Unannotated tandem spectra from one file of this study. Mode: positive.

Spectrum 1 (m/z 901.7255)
m/z 46.065/381 226.955/12 240.242/11 313.244/8 537.390/12 599.512/16 604.534/9 619.464/8 901.723/1000.

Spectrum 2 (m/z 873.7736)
m/z 79.053/23 81.070/39 96.089/23 97.100/21 109.098/22 149.130/20 221.225/22 236.210/21 245.226/39 246.225/32 263.236/87 313.273/58 320.259/22 337.274/27 461.356/22 573.487/26 574.488/109 575.501/439 576.508/1000 577.514/140 599.504/243 600.506/620 601.507/60 602.520/43 855.736/24 856.742/347 857.754/81 873.774/915.

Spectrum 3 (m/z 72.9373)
m/z 42.035/199 43.018/186 44.050/435 44.997/48 45.034/619 45.052/188 55.054/144 55.935/822 71.048/34 72.937/1000.

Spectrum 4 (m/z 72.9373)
m/z 42.034/148 42.998/52 43.018/159 44.013/82 44.050/611 44.077/13 44.998/163 45.034/161 55.935/302 70.213/33 72.937/1000.

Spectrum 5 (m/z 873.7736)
m/z 43.054/41 46.066/23 95.086/24 162.133/21 163.146/36 245.222/64 246.224/22 261.222/43 262.223/29 263.233/92 337.271/36 338.277/22 405.298/24 548.478/36 573.484/43 574.485/52 575.503/521 576.505/1000 577.512/96 599.500/220 600.507/646 601.514/77 602.518/36 612.806/23 613.471/21 856.743/357 857.741/56 873.773/806.

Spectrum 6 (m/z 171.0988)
m/z 53.948/1000 53.975/42 56.964/456 57.935/496 82.963/656 82.999/39 86.945/462 94.977/356 96.938/740 97.940/385 98.945/62.

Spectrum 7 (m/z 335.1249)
m/z 46.063/46 51.940/292 51.967/7 90.974/238 91.012/8 100.112/151 154.989/148 219.170/67 240.987/135 275.018/33 275.239/17 276.088/115 290.870/138 290.910/15 300.226/201 303.142/27 335.125/1000.

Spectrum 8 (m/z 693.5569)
m/z 161.134/26 167.071/37 173.153/12 175.143/24 200.951/31 278.891/20 325.208/100 336.077/19 336.919/9 369.344/24 489.379/21 489.812/6 490.801/6 600.108/11 655.132/7 661.223/10 663.435/18 693.556/1000.

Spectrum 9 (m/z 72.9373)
m/z 40.077/43 41.039/550 41.245/21 42.011/79 42.034/479 42.058/18 42.290/22 44.013/105 44.050/45 45.034/405 45.047/132 55.934/548 56.049/131 57.033/72 57.284/13 57.617/15 72.937/1000.

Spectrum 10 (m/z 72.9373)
m/z 41.038/189 42.033/102 43.000/31 43.015/60 44.013/132 44.050/194 45.033/597 55.056/206 55.934/805 56.049/172 57.034/54 72.937/1000.

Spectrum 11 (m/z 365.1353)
m/z 90.974/111 91.981/199 123.042/136 153.008/148 153.038/17 158.965/22 160.967/19 203.057/60 203.084/10 211.870/142 229.903/250 229.991/87 237.110/79 243.097/141 274.801/13 315.192/142 315.243/11 320.999/56 333.111/43 333.203/104 361.960/25 362.724/50 363.014/24 365.135/1000.

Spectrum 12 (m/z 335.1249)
m/z 88.975/53 89.059/325 91.051/86 178.161/138 182.151/95 223.122/105 233.057/51 303.141/472 303.213/13 335.124/1000.

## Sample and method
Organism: Homo sapiens
MS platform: 6545 Q-TOF LC/MS
Study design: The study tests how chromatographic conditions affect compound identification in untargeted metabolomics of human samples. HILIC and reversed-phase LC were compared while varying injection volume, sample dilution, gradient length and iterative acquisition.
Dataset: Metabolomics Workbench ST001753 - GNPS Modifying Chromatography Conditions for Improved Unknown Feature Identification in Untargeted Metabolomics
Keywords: GNPS
